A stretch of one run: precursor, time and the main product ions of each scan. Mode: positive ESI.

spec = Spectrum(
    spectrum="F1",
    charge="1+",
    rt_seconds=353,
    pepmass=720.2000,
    mz_array=[78.963, 158.849, 164.078, 167.106, 374.914, 378.049, 412.007, 424.009, 425.015, 438.023, 480.066, 522.116, 542.122, 552.022, 622.227, 640.237, 658.201, 666.255, 676.215, 702.222, 720.207],
    intensity_array=[1, 2, 1, 2, 2, 2, 23, 2, 7, 28, 3, 9, 2, 2, 6, 11, 2, 2, 100, 9, 6]
)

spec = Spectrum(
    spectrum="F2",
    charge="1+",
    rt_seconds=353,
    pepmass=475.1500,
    mz_array=[114.101, 263.014, 331.039, 457.142, 475.153],
    intensity_array=[3, 11, 25, 22, 100]
)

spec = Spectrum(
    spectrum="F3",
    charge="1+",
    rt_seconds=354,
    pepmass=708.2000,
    mz_array=[95.964, 178.032, 267.008, 297.710, 424.006, 425.016, 438.021, 444.054, 462.026, 480.032, 482.472, 498.100, 534.078, 542.131, 550.107, 558.123, 576.091, 578.107, 594.101, 672.146, 690.182, 708.207],
    intensity_array=[4, 7, 8, 4, 5, 22, 38, 7, 7, 49, 5, 6, 17, 19, 43, 8, 31, 27, 100, 6, 6, 18]
)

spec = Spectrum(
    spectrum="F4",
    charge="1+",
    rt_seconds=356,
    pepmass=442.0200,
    mz_array=[244.994, 279.961, 307.957, 424.192, 426.994, 442.017],
    intensity_array=[2, 1, 12, 3, 67, 100]
)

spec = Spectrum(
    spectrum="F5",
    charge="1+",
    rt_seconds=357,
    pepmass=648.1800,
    mz_array=[97.028, 167.106, 185.117, 292.969, 378.046, 391.053, 412.007, 424.007, 425.016, 430.077, 438.022, 451.030, 469.144, 494.081, 534.045, 542.130, 551.144, 554.129, 577.097, 594.197, 612.209, 630.174, 648.184],
    intensity_array=[1, 3, 1, 1, 4, 2, 24, 2, 3, 3, 7, 2, 1, 8, 1, 5, 1, 1, 1, 6, 15, 2, 100]
)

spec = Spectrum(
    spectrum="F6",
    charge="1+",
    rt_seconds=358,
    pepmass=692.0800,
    mz_array=[100.022, 128.052, 162.040, 175.086, 190.032, 221.074, 279.061, 281.077, 306.900, 318.985, 412.007, 425.014, 438.023, 472.009, 506.126, 674.201, 692.078],
    intensity_array=[19, 3, 2, 60, 52, 18, 10, 6, 3, 100, 14, 10, 9, 50, 3, 13, 10]
)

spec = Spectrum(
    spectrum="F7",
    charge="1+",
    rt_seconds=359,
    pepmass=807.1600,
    mz_array=[76.086, 79.114, 90.127, 126.096, 251.807, 325.970, 394.693, 445.011, 479.979, 505.751, 563.039, 565.056, 574.740, 599.015, 600.025, 619.293, 695.286, 807.161],
    intensity_array=[2, 2, 2, 2, 3, 3, 3, 2, 17, 3, 12, 11, 3, 100, 25, 3, 3, 10]
)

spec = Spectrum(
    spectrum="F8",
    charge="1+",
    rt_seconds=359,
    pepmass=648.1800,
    mz_array=[91.009, 145.130, 167.107, 185.117, 235.168, 378.047, 391.055, 412.006, 412.056, 424.009, 425.013, 430.078, 438.022, 451.033, 494.075, 494.227, 542.129, 578.550, 594.195, 612.207, 630.176, 648.182],
    intensity_array=[1, 1, 2, 1, 1, 2, 1, 22, 2, 2, 2, 1, 7, 1, 7, 1, 3, 1, 6, 15, 1, 100]
)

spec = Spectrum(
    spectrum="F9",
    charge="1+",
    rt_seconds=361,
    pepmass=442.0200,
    mz_array=[151.829, 190.032, 205.184, 307.956, 355.155, 424.193, 426.994, 442.017],
    intensity_array=[1, 2, 1, 14, 1, 9, 64, 100]
)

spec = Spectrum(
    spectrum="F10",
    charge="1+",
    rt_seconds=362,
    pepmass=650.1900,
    mz_array=[84.955, 156.843, 167.107, 294.986, 321.002, 334.759, 381.043, 414.007, 495.184, 531.161, 596.193, 612.206, 614.208, 632.163, 650.185],
    intensity_array=[3, 3, 3, 5, 3, 3, 6, 23, 10, 21, 3, 4, 3, 3, 100]
)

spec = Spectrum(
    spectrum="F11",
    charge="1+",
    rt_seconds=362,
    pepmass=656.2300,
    mz_array=[166.839, 209.024, 215.841, 360.283, 436.032, 465.781, 540.113, 541.125, 542.044, 542.129, 567.136, 638.222, 656.232],
    intensity_array=[2, 2, 2, 2, 7, 3, 41, 18, 3, 100, 3, 39, 30]
)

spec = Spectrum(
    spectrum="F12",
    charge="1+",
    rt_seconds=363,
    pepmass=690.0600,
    mz_array=[175.086, 187.087, 190.032, 221.074, 241.194, 314.981, 422.998, 434.018, 435.020, 438.028, 467.050, 469.994],
    intensity_array=[23, 1, 17, 7, 1, 1, 3, 14, 2, 1, 1, 100]
)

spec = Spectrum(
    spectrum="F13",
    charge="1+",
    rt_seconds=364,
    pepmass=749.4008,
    mz_array=[85.101, 175.086, 177.091, 179.106, 183.047, 187.086, 190.032, 191.106, 209.064, 221.074, 260.177, 261.184, 263.200, 267.141, 269.156, 293.156, 316.158, 324.078, 384.455, 401.407, 569.340],
    intensity_array=[2, 100, 13, 6, 69, 4, 72, 3, 4, 66, 13, 67, 37, 43, 3, 47, 3, 3, 3, 3, 3]
)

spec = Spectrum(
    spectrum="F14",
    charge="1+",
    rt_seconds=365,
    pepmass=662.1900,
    mz_array=[125.982, 194.924, 195.011, 278.258, 306.966, 412.007, 425.012, 426.004, 427.012, 428.001, 438.027, 509.604, 626.220, 662.198],
    intensity_array=[3, 3, 3, 3, 38, 17, 6, 100, 27, 6, 4, 3, 6, 68]
)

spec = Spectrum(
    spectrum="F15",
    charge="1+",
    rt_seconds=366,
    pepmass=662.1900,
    mz_array=[136.037, 204.950, 246.013, 278.180, 299.097, 306.966, 320.025, 332.017, 412.005, 426.004, 427.010, 427.998, 533.756, 626.222, 662.197],
    intensity_array=[4, 5, 4, 5, 4, 21, 5, 5, 17, 60, 20, 8, 5, 6, 100]
)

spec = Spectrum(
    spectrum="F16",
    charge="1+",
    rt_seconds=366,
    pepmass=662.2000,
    mz_array=[173.920, 221.142, 306.967, 326.236, 363.946, 382.300, 412.008, 425.010, 426.003, 427.012, 508.094, 626.219, 640.033, 662.197],
    intensity_array=[6, 6, 12, 5, 6, 5, 18, 7, 43, 9, 7, 10, 6, 100]
)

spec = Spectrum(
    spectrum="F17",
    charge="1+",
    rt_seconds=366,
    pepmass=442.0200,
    mz_array=[106.099, 125.846, 190.033, 201.091, 249.876, 307.958, 396.184, 424.192, 426.993, 442.017],
    intensity_array=[2, 2, 3, 3, 2, 19, 2, 23, 87, 100]
)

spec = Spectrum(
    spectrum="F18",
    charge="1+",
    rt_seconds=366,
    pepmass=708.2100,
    mz_array=[83.985, 121.053, 227.072, 304.831, 412.005, 415.051, 424.004, 425.014, 438.020, 442.041, 444.055, 462.025, 464.002, 475.387, 480.032, 497.059, 510.008, 534.079, 540.114, 542.130, 550.114, 569.113, 576.090, 578.112, 587.561, 594.099],
    intensity_array=[2, 2, 2, 2, 5, 3, 4, 12, 15, 2, 3, 4, 2, 2, 4, 4, 3, 4, 80, 17, 17, 2, 100, 15, 3, 24]
)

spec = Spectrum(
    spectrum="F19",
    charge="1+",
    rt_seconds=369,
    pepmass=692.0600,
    mz_array=[175.086, 187.086, 190.031, 221.074, 245.837, 469.992, 471.991, 589.525, 674.205],
    intensity_array=[17, 6, 19, 4, 4, 6, 100, 4, 4]
)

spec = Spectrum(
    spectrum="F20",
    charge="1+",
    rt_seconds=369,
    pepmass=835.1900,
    mz_array=[444.002, 445.010, 446.017, 446.997, 479.979, 528.069, 563.039, 564.047, 565.054, 599.016, 600.023, 622.192, 799.214, 835.193],
    intensity_array=[3, 4, 2, 1, 11, 2, 12, 4, 10, 100, 24, 2, 1, 6]
)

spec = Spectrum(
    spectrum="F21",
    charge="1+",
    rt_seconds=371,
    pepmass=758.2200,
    mz_array=[91.057, 149.045, 167.055, 221.084, 225.042, 239.096, 281.051, 283.029, 285.008, 299.061, 324.986, 342.997, 344.977, 355.070, 359.027, 415.037, 429.090, 430.041, 435.261, 509.657, 655.786],
    intensity_array=[37, 16, 39, 3, 18, 23, 11, 4, 4, 100, 5, 4, 22, 12, 32, 14, 13, 3, 4, 3, 4]
)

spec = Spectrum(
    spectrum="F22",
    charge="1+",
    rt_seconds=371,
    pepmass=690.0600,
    mz_array=[175.086, 187.086, 190.032, 221.074, 423.001, 434.017, 435.025, 469.994],
    intensity_array=[25, 1, 19, 7, 2, 7, 2, 100]
)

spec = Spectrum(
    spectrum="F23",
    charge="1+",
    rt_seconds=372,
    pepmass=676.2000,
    mz_array=[218.984, 391.054, 412.007, 414.002, 482.433, 640.231, 676.205],
    intensity_array=[2, 3, 11, 4, 3, 15, 100]
)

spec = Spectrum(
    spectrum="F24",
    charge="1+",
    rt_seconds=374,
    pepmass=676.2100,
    mz_array=[97.028, 167.107, 185.117, 378.047, 391.054, 412.007, 414.006, 424.006, 425.014, 430.077, 438.022, 451.028, 494.079, 520.341, 522.115, 542.129, 622.227, 634.608, 638.220, 640.239, 658.206, 676.213],
    intensity_array=[1, 1, 1, 4, 1, 20, 1, 1, 3, 2, 7, 2, 3, 1, 5, 4, 6, 1, 1, 14, 2, 100]
)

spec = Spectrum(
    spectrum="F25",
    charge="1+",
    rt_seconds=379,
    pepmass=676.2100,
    mz_array=[107.844, 165.907, 305.366, 378.048, 412.007, 438.021, 494.070, 522.117, 542.129, 622.230, 640.238, 658.203, 676.213],
    intensity_array=[1, 1, 1, 3, 22, 6, 4, 5, 6, 3, 15, 2, 100]
)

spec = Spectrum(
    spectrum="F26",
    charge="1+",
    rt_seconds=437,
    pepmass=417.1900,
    mz_array=[81.065, 149.820, 181.982, 250.006, 263.014, 297.966, 417.186],
    intensity_array=[1, 1, 1, 6, 10, 1, 100]
)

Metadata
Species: Pseudomonas
MS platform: Q Exactive
Preparation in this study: Crude Pseudomonas extract fractionated by SPE (20-100%) and numbered chromatographic fractions; LC-MS/MS on a Q Exactive.
Study: Fractions Pseudomonas
MassIVE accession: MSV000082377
